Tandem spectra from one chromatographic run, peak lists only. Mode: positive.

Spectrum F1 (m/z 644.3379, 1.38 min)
1) [129.101]=6
2) [147.077]=9
3) [149.028]=6
4) [154.064]=6
5) [158.092]=5
6) [171.075]=10
7) [175.119]=7
8) [187.078]=6
9) [201.122]=8
10) [203.095]=6
11) [223.108]=7
12) [244.134]=9
13) [244.172]=5
14) [300.121]=7
15) [330.115]=6
16) [367.207]=5
17) [415.194]=9
18) [457.197]=13
19) [459.209]=6
20) [486.212]=7
21) [580.299]=8
22) [644.333]=100

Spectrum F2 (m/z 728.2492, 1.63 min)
1) [129.104]=28
2) [130.050]=40
3) [147.077]=100
4) [245.077]=41
5) [262.103]=61
6) [263.106]=15
7) [272.125]=15
8) [314.161]=16
9) [331.170]=42
10) [393.176]=16
11) [444.260]=33
12) [490.752]=18
13) [496.181]=18
14) [501.257]=15
15) [514.240]=16
16) [534.180]=15
17) [539.695]=16
18) [606.211]=16
19) [621.743]=18
20) [679.266]=16
21) [725.396]=16
22) [728.244]=31

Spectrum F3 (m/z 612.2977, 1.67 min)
1) [86.059]=20
2) [110.073]=13
3) [143.118]=12
4) [145.049]=11
5) [148.052]=10
6) [155.083]=18
7) [171.078]=15
8) [187.109]=38
9) [244.130]=22
10) [256.135]=21
11) [268.128]=17
12) [336.249]=12
13) [343.172]=9
14) [357.179]=62
15) [358.177]=12
16) [423.208]=9
17) [426.193]=23
18) [437.226]=10
19) [454.230]=100
20) [455.231]=46
21) [579.729]=11
22) [612.297]=36

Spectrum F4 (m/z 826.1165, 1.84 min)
1) [188.071]=41
2) [189.079]=3
3) [205.098]=18
4) [477.987]=2
5) [540.002]=3
6) [622.030]=100
7) [623.028]=9

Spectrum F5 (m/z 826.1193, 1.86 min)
1) [188.071]=39
2) [189.073]=5
3) [205.098]=13
4) [539.998]=2
5) [622.029]=100
6) [623.032]=15

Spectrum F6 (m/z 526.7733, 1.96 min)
1) [110.075]=29
2) [127.090]=19
3) [130.049]=20
4) [165.110]=20
5) [188.070]=22
6) [203.102]=100
7) [215.105]=17
8) [223.152]=25
9) [235.147]=16
10) [240.136]=15
11) [252.156]=16
12) [259.149]=20
13) [259.173]=25
14) [263.080]=14
15) [278.132]=15
16) [286.109]=16
17) [321.114]=15
18) [323.178]=18
19) [331.169]=24
20) [341.217]=61
21) [379.212]=19
22) [521.203]=17

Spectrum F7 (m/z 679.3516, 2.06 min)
1) [93.046]=14
2) [110.070]=32
3) [147.082]=10
4) [155.092]=41
5) [187.108]=11
6) [244.130]=41
7) [245.134]=9
8) [248.121]=9
9) [249.099]=36
10) [250.098]=10
11) [266.127]=75
12) [299.173]=20
13) [305.137]=29
14) [306.136]=10
15) [323.147]=28
16) [347.066]=9
17) [391.188]=10
18) [408.236]=49
19) [409.236]=10
20) [436.230]=100
21) [596.735]=9
22) [679.358]=64

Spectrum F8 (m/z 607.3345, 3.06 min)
1) [86.095]=8
2) [110.073]=5
3) [120.078]=4
4) [136.077]=16
5) [155.081]=6
6) [183.150]=11
7) [185.162]=9
8) [211.146]=5
9) [213.085]=12
10) [213.159]=10
11) [217.133]=6
12) [230.114]=100
13) [231.116]=17
14) [245.131]=11
15) [252.135]=11
16) [253.137]=4
17) [337.225]=38
18) [338.228]=10
19) [365.220]=24
20) [399.202]=5
21) [581.339]=6
22) [594.328]=4

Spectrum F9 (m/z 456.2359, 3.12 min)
1) [114.039]=3
2) [119.049]=4
3) [120.080]=7
4) [121.086]=4
5) [136.076]=100
6) [137.080]=14
7) [199.109]=4
8) [217.139]=4
9) [227.102]=4
10) [235.143]=51
11) [236.147]=10
12) [245.129]=3
13) [247.144]=3
14) [263.138]=4
15) [283.128]=3
16) [300.150]=3
17) [304.138]=3
18) [311.191]=3
19) [325.168]=4
20) [394.195]=3
21) [405.205]=5
22) [439.195]=11

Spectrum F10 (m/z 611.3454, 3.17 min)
1) [86.096]=5
2) [101.068]=4
3) [120.080]=8
4) [126.056]=5
5) [148.062]=5
6) [169.132]=4
7) [173.095]=4
8) [197.130]=15
9) [201.121]=5
10) [217.136]=5
11) [227.108]=5
12) [242.150]=7
13) [245.114]=100
14) [246.118]=13
15) [296.201]=18
16) [355.165]=7
17) [441.764]=4
18) [455.265]=15
19) [472.295]=4
20) [486.271]=5
21) [525.308]=4
22) [583.324]=20

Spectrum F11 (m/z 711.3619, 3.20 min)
1) [86.097]=44
2) [120.080]=33
3) [145.061]=19
4) [183.147]=19
5) [189.090]=33
6) [212.145]=19
7) [216.095]=19
8) [226.121]=27
9) [254.113]=21
10) [323.170]=27
11) [324.178]=21
12) [331.160]=34
13) [341.195]=19
14) [410.210]=20
15) [419.231]=34
16) [428.214]=100
17) [429.225]=24
18) [528.154]=19
19) [645.337]=22
20) [653.115]=19
21) [673.341]=70
22) [699.396]=26

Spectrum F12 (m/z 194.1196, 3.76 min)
1) [104.009]=5
2) [107.049]=45
3) [108.049]=6
4) [131.952]=8
5) [135.042]=100
6) [136.048]=31
7) [149.108]=11
8) [150.094]=9
9) [183.015]=10
10) [194.118]=18

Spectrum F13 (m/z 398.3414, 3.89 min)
1) [129.101]=9
2) [162.906]=6
3) [192.936]=15
4) [196.138]=6
5) [217.021]=10
6) [218.917]=6
7) [238.890]=9
8) [247.955]=8
9) [252.955]=5
10) [254.215]=7
11) [273.006]=5
12) [277.967]=10
13) [284.938]=9
14) [312.137]=9
15) [323.055]=6
16) [336.899]=12
17) [338.166]=7
18) [350.043]=7
19) [398.341]=100

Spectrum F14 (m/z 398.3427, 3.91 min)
1) [102.970]=6
2) [111.067]=7
3) [129.099]=8
4) [136.919]=7
5) [137.073]=6
6) [147.057]=7
7) [179.000]=6
8) [194.909]=6
9) [230.046]=5
10) [284.971]=6
11) [299.229]=7
12) [304.849]=6
13) [307.993]=9
14) [324.938]=6
15) [330.957]=8
16) [331.002]=7
17) [333.296]=6
18) [338.843]=7
19) [339.202]=6
20) [348.968]=9
21) [376.123]=10
22) [398.340]=100

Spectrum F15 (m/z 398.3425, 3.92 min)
1) [115.957]=7
2) [116.072]=8
3) [126.128]=10
4) [133.971]=5
5) [187.933]=6
6) [188.079]=6
7) [224.041]=10
8) [226.954]=8
9) [234.132]=6
10) [253.202]=7
11) [262.928]=8
12) [270.910]=8
13) [288.138]=8
14) [303.905]=6
15) [314.991]=6
16) [322.876]=6
17) [341.066]=6
18) [352.028]=7
19) [352.278]=6
20) [356.899]=10
21) [396.318]=6
22) [398.343]=100

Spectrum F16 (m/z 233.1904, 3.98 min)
1) [84.081]=12
2) [84.957]=19
3) [99.009]=7
4) [99.991]=13
5) [133.022]=11
6) [134.995]=14
7) [144.092]=12
8) [154.940]=10
9) [158.928]=7
10) [180.976]=11
11) [187.110]=5
12) [190.973]=8
13) [202.128]=10
14) [203.140]=7
15) [217.157]=30
16) [218.161]=9
17) [233.191]=100

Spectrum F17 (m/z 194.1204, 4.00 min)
1) [77.038]=6
2) [107.047]=65
3) [133.077]=4
4) [133.958]=12
5) [135.018]=6
6) [135.045]=100
7) [136.048]=13
8) [191.079]=5
9) [194.121]=6

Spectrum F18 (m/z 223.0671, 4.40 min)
1) [101.951]=39
2) [109.076]=31
3) [124.950]=42
4) [137.965]=31
5) [139.116]=42
6) [151.026]=54
7) [154.937]=31
8) [158.986]=30
9) [162.041]=43
10) [177.100]=31
11) [180.978]=19
12) [191.001]=73
13) [195.000]=36
14) [205.975]=44
15) [207.035]=39
16) [209.014]=100
17) [210.007]=44
18) [213.127]=47

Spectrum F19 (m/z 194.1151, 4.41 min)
1) [84.962]=14
2) [98.061]=6
3) [98.993]=9
4) [107.048]=80
5) [131.955]=10
6) [135.044]=100
7) [148.075]=8
8) [154.030]=9
9) [169.096]=8
10) [178.135]=5

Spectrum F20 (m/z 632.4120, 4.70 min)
1) [213.166]=2
2) [245.153]=3
3) [337.254]=4
4) [355.264]=100
5) [356.267]=28
6) [357.271]=3
7) [373.274]=22
8) [374.278]=6
9) [428.269]=5
10) [431.277]=13
11) [432.282]=2
12) [447.243]=20
13) [448.248]=4
14) [465.252]=28
15) [466.258]=7
16) [467.265]=2
17) [483.264]=6

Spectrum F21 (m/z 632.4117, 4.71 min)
1) [245.154]=4
2) [259.169]=2
3) [313.220]=2
4) [337.254]=5
5) [355.263]=100
6) [356.266]=27
7) [357.270]=5
8) [373.274]=26
9) [374.278]=7
10) [429.233]=2
11) [431.280]=12
12) [432.285]=2
13) [437.272]=2
14) [447.244]=20
15) [448.243]=5
16) [465.253]=28
17) [466.256]=9
18) [483.263]=6

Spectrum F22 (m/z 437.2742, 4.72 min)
1) [91.058]=7
2) [119.089]=8
3) [141.093]=8
4) [145.101]=7
5) [209.131]=8
6) [221.060]=7
7) [239.186]=7
8) [255.217]=7
9) [259.167]=10
10) [263.196]=6
11) [319.240]=6
12) [322.319]=6
13) [333.115]=6
14) [355.264]=100
15) [356.264]=18
16) [391.178]=6
17) [407.164]=11
18) [409.184]=31
19) [410.193]=14
20) [427.186]=17
21) [428.194]=6
22) [434.282]=28

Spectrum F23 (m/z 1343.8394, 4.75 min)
1) [431.277]=38
2) [432.281]=10
3) [449.288]=3
4) [839.563]=100
5) [840.567]=48
6) [841.569]=14
7) [842.569]=4

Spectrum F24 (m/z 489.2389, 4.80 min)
1) [80.948]=16
2) [82.945]=11
3) [118.003]=7
4) [135.119]=9
5) [171.118]=9
6) [179.044]=7
7) [358.155]=7
8) [411.225]=10
9) [429.237]=41
10) [431.276]=24
11) [432.281]=11
12) [433.244]=11
13) [434.247]=13
14) [447.240]=70
15) [448.245]=22
16) [453.257]=23
17) [454.265]=9
18) [456.253]=9
19) [465.254]=100
20) [466.251]=9
21) [483.264]=24
22) [484.259]=8

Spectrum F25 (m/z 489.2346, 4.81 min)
1) [80.949]=18
2) [194.107]=9
3) [213.173]=16
4) [229.090]=9
5) [251.182]=8
6) [355.260]=13
7) [389.712]=9
8) [429.245]=16
9) [431.274]=70
10) [432.272]=13
11) [433.244]=13
12) [434.242]=14
13) [439.941]=11
14) [447.240]=100
15) [448.249]=17
16) [449.294]=10
17) [453.256]=46
18) [456.757]=9
19) [465.253]=89
20) [466.260]=15
21) [469.269]=9
22) [480.685]=8

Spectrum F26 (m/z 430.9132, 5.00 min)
1) [90.977]=100
2) [134.927]=38
3) [143.084]=49
4) [166.941]=33
5) [178.933]=27
6) [183.150]=51
7) [195.935]=38
8) [209.113]=48
9) [246.957]=43
10) [255.028]=36
11) [255.112]=31
12) [285.141]=50
13) [298.165]=36
14) [315.931]=42
15) [318.870]=45
16) [330.934]=38
17) [332.137]=44
18) [335.072]=35
19) [355.263]=33
20) [369.164]=49
21) [372.171]=67
22) [405.885]=30

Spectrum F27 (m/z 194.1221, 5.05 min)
1) [107.050]=50
2) [108.052]=14
3) [128.950]=5
4) [130.888]=9
5) [135.045]=100
6) [136.046]=10
7) [143.963]=5
8) [151.062]=11
9) [159.092]=5
10) [194.119]=16

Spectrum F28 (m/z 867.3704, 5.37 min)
1) [158.964]=9
2) [226.955]=5
3) [227.956]=4
4) [231.147]=5
5) [360.855]=4
6) [365.168]=4
7) [398.917]=4
8) [437.192]=9
9) [448.954]=4
10) [453.166]=100
11) [454.170]=29
12) [455.169]=12
13) [458.243]=6
14) [458.925]=4
15) [524.792]=5
16) [532.807]=4
17) [554.819]=4
18) [565.798]=9
19) [662.275]=5
20) [678.485]=4
21) [776.914]=4
22) [789.386]=4

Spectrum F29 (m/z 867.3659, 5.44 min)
1) [90.978]=10
2) [128.952]=9
3) [159.097]=8
4) [168.939]=11
5) [200.962]=11
6) [226.953]=13
7) [320.894]=10
8) [326.901]=11
9) [348.892]=9
10) [364.148]=8
11) [401.138]=9
12) [437.201]=14
13) [453.165]=100
14) [454.169]=38
15) [455.168]=23
16) [487.162]=11
17) [498.266]=9
18) [530.830]=9
19) [558.891]=8
20) [589.275]=10
21) [594.858]=9
22) [746.726]=9

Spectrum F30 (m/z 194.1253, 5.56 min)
1) [107.048]=62
2) [121.030]=11
3) [135.043]=100
4) [137.128]=5
5) [169.095]=11
6) [170.948]=5
7) [194.126]=12

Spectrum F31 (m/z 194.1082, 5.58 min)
1) [77.044]=13
2) [106.929]=7
3) [107.050]=41
4) [132.926]=6
5) [135.045]=100
6) [136.049]=26
7) [136.928]=7
8) [151.096]=5

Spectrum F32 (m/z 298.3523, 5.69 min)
1) [99.988]=89
2) [114.948]=56
3) [117.069]=58
4) [135.080]=63
5) [158.931]=73
6) [166.077]=58
7) [168.988]=37
8) [186.223]=100
9) [186.921]=53
10) [191.154]=90
11) [212.235]=56
12) [215.091]=69
13) [243.921]=48
14) [255.096]=45

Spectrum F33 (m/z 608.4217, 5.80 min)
1) [121.102]=4
2) [135.119]=4
3) [189.163]=3
4) [195.137]=3
5) [221.155]=4
6) [247.172]=4
7) [321.256]=3
8) [339.270]=5
9) [357.279]=100
10) [358.281]=26
11) [359.286]=5
12) [394.264]=5
13) [403.270]=4
14) [412.271]=4
15) [421.277]=4
16) [431.247]=13
17) [432.257]=3
18) [449.258]=24
19) [450.259]=4
20) [467.270]=8
21) [468.267]=6
22) [608.422]=4

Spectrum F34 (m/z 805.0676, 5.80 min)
1) [357.279]=3
2) [415.282]=100
3) [416.286]=22
4) [417.289]=3
5) [433.293]=17
6) [434.295]=4
7) [608.420]=3
8) [608.921]=2

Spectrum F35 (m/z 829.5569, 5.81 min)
1) [357.279]=3
2) [415.287]=5
3) [416.287]=3
4) [435.249]=3
5) [437.194]=29
6) [437.264]=100
7) [438.196]=13
8) [438.268]=21
9) [440.273]=2
10) [455.278]=5
11) [757.520]=5
12) [829.551]=5

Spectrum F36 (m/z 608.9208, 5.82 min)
1) [149.134]=3
2) [161.133]=3
3) [167.107]=3
4) [195.138]=4
5) [201.162]=3
6) [221.155]=3
7) [247.168]=3
8) [275.204]=3
9) [339.274]=3
10) [357.280]=100
11) [358.284]=37
12) [359.286]=3
13) [394.760]=3
14) [403.271]=2
15) [412.780]=3
16) [431.247]=21
17) [432.250]=6
18) [449.258]=34
19) [450.260]=10
20) [452.273]=2
21) [467.271]=14
22) [468.270]=5

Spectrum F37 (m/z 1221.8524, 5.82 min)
1) [437.263]=62
2) [438.266]=18
3) [439.276]=2
4) [823.539]=6
5) [824.542]=18
6) [825.547]=14
7) [826.552]=4
8) [827.531]=3
9) [828.536]=2
10) [829.556]=100
11) [830.561]=53
12) [831.562]=17
13) [832.563]=3

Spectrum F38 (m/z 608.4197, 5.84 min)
1) [107.086]=2
2) [215.183]=3
3) [243.210]=3
4) [247.169]=3
5) [261.188]=3
6) [275.200]=4
7) [339.268]=5
8) [340.272]=2
9) [357.279]=100
10) [358.283]=29
11) [359.290]=4
12) [403.267]=3
13) [403.770]=2
14) [413.239]=4
15) [421.279]=3
16) [431.249]=20
17) [432.251]=8
18) [449.259]=23
19) [450.265]=8
20) [467.269]=17
21) [468.266]=4
22) [608.426]=5

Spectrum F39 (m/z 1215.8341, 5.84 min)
1) [431.255]=3
2) [437.266]=15
3) [438.267]=3
4) [823.540]=100
5) [824.543]=45
6) [825.545]=12
7) [826.551]=3
8) [829.558]=25
9) [830.560]=6

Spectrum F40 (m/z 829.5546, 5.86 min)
1) [357.280]=4
2) [415.284]=11
3) [432.257]=2
4) [437.194]=42
5) [437.263]=100
6) [438.200]=11
7) [438.266]=24
8) [439.270]=5
9) [633.414]=3
10) [757.519]=3
11) [758.528]=4
12) [776.514]=3
13) [825.540]=2
14) [826.542]=4
15) [829.557]=34

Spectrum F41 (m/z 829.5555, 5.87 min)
1) [357.281]=4
2) [415.281]=15
3) [416.282]=5
4) [437.195]=36
5) [437.264]=100
6) [438.195]=6
7) [438.268]=27
8) [455.264]=2
9) [757.513]=5
10) [829.556]=20

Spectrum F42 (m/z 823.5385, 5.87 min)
1) [116.069]=3
2) [412.276]=3
3) [415.283]=10
4) [431.239]=10
5) [431.275]=13
6) [432.278]=4
7) [433.045]=3
8) [433.290]=7
9) [437.193]=3
10) [437.264]=21
11) [449.255]=7
12) [467.265]=9
13) [468.269]=3
14) [496.254]=3
15) [618.389]=7
16) [627.391]=9
17) [627.896]=16
18) [628.394]=10
19) [628.911]=7
20) [629.396]=3
21) [757.232]=3
22) [823.536]=100

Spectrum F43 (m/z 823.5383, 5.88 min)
1) [132.123]=5
2) [158.965]=5
3) [428.202]=5
4) [431.242]=33
5) [432.255]=9
6) [432.295]=11
7) [433.305]=7
8) [437.209]=8
9) [437.265]=44
10) [449.257]=48
11) [450.265]=9
12) [451.267]=7
13) [455.273]=5
14) [467.275]=31
15) [548.241]=7
16) [600.377]=5
17) [600.863]=6
18) [627.408]=8
19) [627.891]=15
20) [628.402]=5
21) [813.505]=8
22) [823.541]=100

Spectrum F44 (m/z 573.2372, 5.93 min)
1) [109.876]=5
2) [214.918]=4
3) [236.057]=4
4) [250.940]=5
5) [266.917]=5
6) [279.038]=5
7) [324.652]=5
8) [357.282]=4
9) [364.994]=5
10) [437.266]=100
11) [438.271]=22
12) [439.267]=10
13) [449.260]=5
14) [453.235]=4
15) [455.279]=5
16) [465.105]=4
17) [477.107]=4
18) [505.253]=11
19) [527.158]=5
20) [549.191]=5
21) [570.253]=4
22) [573.231]=5

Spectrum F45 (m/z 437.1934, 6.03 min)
1) [90.974]=6
2) [123.122]=7
3) [128.953]=9
4) [158.912]=7
5) [158.977]=4
6) [160.975]=6
7) [163.038]=4
8) [168.003]=6
9) [189.175]=8
10) [205.090]=7
11) [276.940]=6
12) [303.190]=6
13) [310.041]=6
14) [318.174]=7
15) [323.193]=5
16) [347.243]=6
17) [357.275]=3
18) [371.067]=4
19) [376.891]=6
20) [397.268]=7
21) [435.263]=5
22) [437.198]=100

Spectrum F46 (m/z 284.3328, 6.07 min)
1) [80.945]=6
2) [90.978]=5
3) [102.974]=5
4) [157.003]=5
5) [200.201]=5
6) [201.068]=10
7) [209.135]=5
8) [215.007]=8
9) [222.938]=5
10) [262.936]=4
11) [284.334]=100

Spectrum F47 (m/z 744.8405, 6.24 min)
1) [90.979]=20
2) [158.966]=13
3) [200.952]=100
4) [201.954]=11
5) [226.950]=14
6) [238.956]=8
7) [250.173]=11
8) [264.932]=13
9) [270.887]=8
10) [276.918]=9
11) [277.116]=8
12) [305.081]=15
13) [336.928]=33
14) [337.927]=9
15) [346.786]=9
16) [404.908]=9
17) [408.182]=9
18) [415.288]=8
19) [422.891]=9
20) [437.198]=13
21) [440.894]=11
22) [510.045]=10

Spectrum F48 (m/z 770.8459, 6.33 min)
1) [158.966]=11
2) [174.961]=7
3) [200.950]=15
4) [226.950]=65
5) [241.998]=6
6) [294.936]=8
7) [296.958]=12
8) [312.322]=10
9) [357.281]=12
10) [359.284]=6
11) [362.921]=14
12) [385.127]=11
13) [430.914]=8
14) [433.889]=7
15) [437.196]=100
16) [438.203]=20
17) [483.883]=7
18) [562.965]=7
19) [584.108]=8
20) [634.986]=7
21) [696.441]=7
22) [708.853]=7

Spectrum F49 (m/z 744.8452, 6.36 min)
1) [150.974]=7
2) [200.953]=100
3) [205.043]=8
4) [234.903]=8
5) [243.020]=7
6) [252.876]=12
7) [269.989]=7
8) [270.982]=8
9) [280.919]=12
10) [334.864]=12
11) [336.930]=47
12) [362.920]=9
13) [378.818]=8
14) [394.014]=9
15) [423.265]=7
16) [427.063]=7
17) [437.261]=7
18) [472.830]=7
19) [483.652]=7
20) [505.241]=8
21) [573.248]=9
22) [698.789]=7

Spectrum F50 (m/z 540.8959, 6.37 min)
1) [90.977]=8
2) [114.095]=17
3) [128.954]=8
4) [174.130]=9
5) [200.953]=100
6) [204.058]=7
7) [230.244]=8
8) [251.166]=10
9) [252.871]=19
10) [255.231]=9
11) [256.272]=9
12) [285.302]=8
13) [363.173]=7
14) [365.172]=9
15) [420.304]=6
16) [426.251]=6
17) [438.190]=9
18) [439.076]=5
19) [538.581]=9

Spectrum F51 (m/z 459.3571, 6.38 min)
1) [128.950]=10
2) [157.061]=8
3) [157.130]=9
4) [164.914]=9
5) [184.893]=26
6) [191.023]=5
7) [212.231]=5
8) [247.129]=5
9) [260.890]=8
10) [261.108]=6
11) [330.171]=9
12) [331.254]=7
13) [353.159]=9
14) [422.297]=8
15) [457.371]=5
16) [459.355]=100

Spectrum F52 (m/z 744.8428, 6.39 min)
1) [120.989]=10
2) [158.963]=33
3) [200.952]=100
4) [216.914]=11
5) [226.953]=25
6) [234.907]=10
7) [258.979]=10
8) [267.984]=12
9) [282.930]=12
10) [320.866]=12
11) [336.925]=49
12) [337.936]=15
13) [365.188]=15
14) [367.186]=11
15) [486.274]=10
16) [488.154]=17
17) [513.169]=14
18) [515.894]=11
19) [551.284]=11
20) [561.196]=11
21) [583.138]=13
22) [626.871]=10

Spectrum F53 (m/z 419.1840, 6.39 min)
1) [90.977]=17
2) [109.102]=11
3) [119.083]=15
4) [128.953]=7
5) [131.086]=11
6) [146.983]=5
7) [148.983]=7
8) [184.888]=8
9) [198.154]=8
10) [199.073]=8
11) [229.191]=8
12) [267.117]=7
13) [294.144]=7
14) [321.143]=17
15) [349.267]=6
16) [363.252]=5
17) [417.209]=6
18) [419.181]=100

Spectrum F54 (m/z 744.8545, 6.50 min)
1) [200.954]=100
2) [203.058]=8
3) [216.925]=8
4) [226.951]=7
5) [264.932]=7
6) [268.944]=16
7) [269.945]=9
8) [311.132]=9
9) [336.922]=22
10) [358.844]=7
11) [404.900]=7
12) [405.918]=7
13) [478.866]=8
14) [478.928]=7
15) [515.319]=7
16) [540.963]=7
17) [549.212]=8
18) [551.167]=9
19) [562.817]=7
20) [674.300]=9
21) [679.468]=8
22) [698.215]=7

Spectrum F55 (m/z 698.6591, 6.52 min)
1) [90.976]=16
2) [128.952]=11
3) [156.951]=9
4) [158.961]=15
5) [200.950]=12
6) [218.913]=9
7) [223.917]=10
8) [226.950]=71
9) [255.200]=10
10) [277.957]=7
11) [359.110]=8
12) [360.326]=100
13) [361.179]=7
14) [361.326]=33
15) [365.134]=13
16) [368.283]=8
17) [378.927]=9
18) [426.111]=9
19) [451.020]=9
20) [542.841]=9
21) [552.861]=9
22) [633.170]=11

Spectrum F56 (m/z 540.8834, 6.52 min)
1) [94.890]=7
2) [200.952]=100
3) [205.042]=7
4) [222.890]=6
5) [224.881]=5
6) [226.953]=8
7) [237.109]=6
8) [245.082]=5
9) [256.263]=6
10) [291.148]=6
11) [294.138]=7
12) [296.298]=6
13) [309.132]=5
14) [311.299]=17
15) [320.859]=5
16) [336.929]=5
17) [338.985]=9
18) [346.861]=6
19) [395.161]=6
20) [409.110]=5
21) [487.229]=6
22) [538.323]=6

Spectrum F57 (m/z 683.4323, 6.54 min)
1) [119.082]=7
2) [132.965]=6
3) [161.101]=12
4) [164.935]=7
5) [216.925]=16
6) [216.949]=9
7) [226.952]=6
8) [243.839]=7
9) [271.125]=6
10) [343.134]=8
11) [343.221]=6
12) [345.211]=7
13) [400.223]=15
14) [401.237]=7
15) [408.882]=8
16) [409.112]=7
17) [411.164]=8
18) [438.873]=6
19) [439.187]=10
20) [480.947]=6
21) [597.322]=6
22) [683.435]=100

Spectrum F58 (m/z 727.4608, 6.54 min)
1) [90.978]=11
2) [158.963]=9
3) [177.092]=5
4) [184.885]=5
5) [191.182]=7
6) [226.958]=4
7) [228.954]=4
8) [301.143]=4
9) [310.943]=8
10) [315.079]=4
11) [320.872]=10
12) [329.968]=4
13) [335.245]=4
14) [352.922]=8
15) [405.205]=8
16) [478.192]=4
17) [527.398]=4
18) [530.325]=6
19) [531.767]=3
20) [594.317]=4
21) [636.849]=6
22) [727.460]=100

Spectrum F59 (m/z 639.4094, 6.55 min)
1) [107.045]=6
2) [112.112]=6
3) [158.966]=6
4) [159.968]=5
5) [182.064]=5
6) [184.078]=6
7) [215.085]=9
8) [225.068]=5
9) [226.954]=6
10) [227.888]=7
11) [253.102]=6
12) [296.107]=9
13) [310.926]=6
14) [343.144]=6
15) [437.178]=13
16) [437.269]=12
17) [505.245]=8
18) [518.848]=7
19) [550.994]=6
20) [607.997]=6
21) [637.315]=6
22) [639.405]=100

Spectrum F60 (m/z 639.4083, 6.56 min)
1) [90.976]=5
2) [133.983]=4
3) [155.067]=6
4) [158.965]=6
5) [174.948]=5
6) [214.117]=6
7) [226.960]=5
8) [252.875]=6
9) [283.263]=5
10) [296.992]=6
11) [302.896]=5
12) [310.923]=7
13) [311.293]=4
14) [352.842]=5
15) [363.854]=4
16) [378.921]=5
17) [412.894]=5
18) [437.204]=9
19) [479.316]=6
20) [505.257]=5
21) [597.526]=5
22) [639.410]=100

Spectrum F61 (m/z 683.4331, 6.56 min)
1) [90.975]=7
2) [119.086]=7
3) [120.986]=6
4) [133.002]=5
5) [183.099]=9
6) [200.951]=8
7) [216.099]=7
8) [216.943]=5
9) [217.077]=6
10) [226.953]=10
11) [305.174]=5
12) [346.785]=5
13) [374.816]=5
14) [422.771]=7
15) [482.185]=6
16) [524.817]=6
17) [595.331]=5
18) [613.337]=5
19) [624.888]=5
20) [647.394]=5
21) [681.321]=5
22) [683.435]=100

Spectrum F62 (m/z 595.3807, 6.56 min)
1) [90.975]=6
2) [184.890]=9
3) [200.957]=16
4) [207.096]=6
5) [211.110]=6
6) [226.952]=18
7) [234.995]=5
8) [252.878]=21
9) [252.963]=5
10) [256.944]=5
11) [264.205]=6
12) [264.859]=5
13) [271.157]=5
14) [320.866]=25
15) [324.898]=6
16) [346.245]=5
17) [381.137]=5
18) [384.209]=7
19) [409.114]=7
20) [492.043]=7
21) [592.435]=7
22) [595.381]=100

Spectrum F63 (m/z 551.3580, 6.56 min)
1) [128.951]=5
2) [158.961]=7
3) [184.890]=5
4) [241.069]=7
5) [254.879]=6
6) [277.123]=7
7) [279.209]=6
8) [288.144]=5
9) [315.858]=5
10) [345.177]=5
11) [345.240]=7
12) [373.211]=7
13) [391.249]=5
14) [414.231]=5
15) [415.730]=5
16) [437.272]=9
17) [441.160]=6
18) [451.039]=6
19) [513.174]=5
20) [548.330]=8
21) [549.022]=4
22) [551.354]=100

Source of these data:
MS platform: maXis
Study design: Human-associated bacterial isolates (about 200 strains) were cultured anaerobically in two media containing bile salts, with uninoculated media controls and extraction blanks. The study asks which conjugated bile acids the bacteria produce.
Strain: Propionibacterium acnes HL043PA1
Time: 72 h anaerobic incubation
Medium: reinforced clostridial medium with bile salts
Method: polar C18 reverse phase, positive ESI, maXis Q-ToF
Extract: methanol
Run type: medium control
Study: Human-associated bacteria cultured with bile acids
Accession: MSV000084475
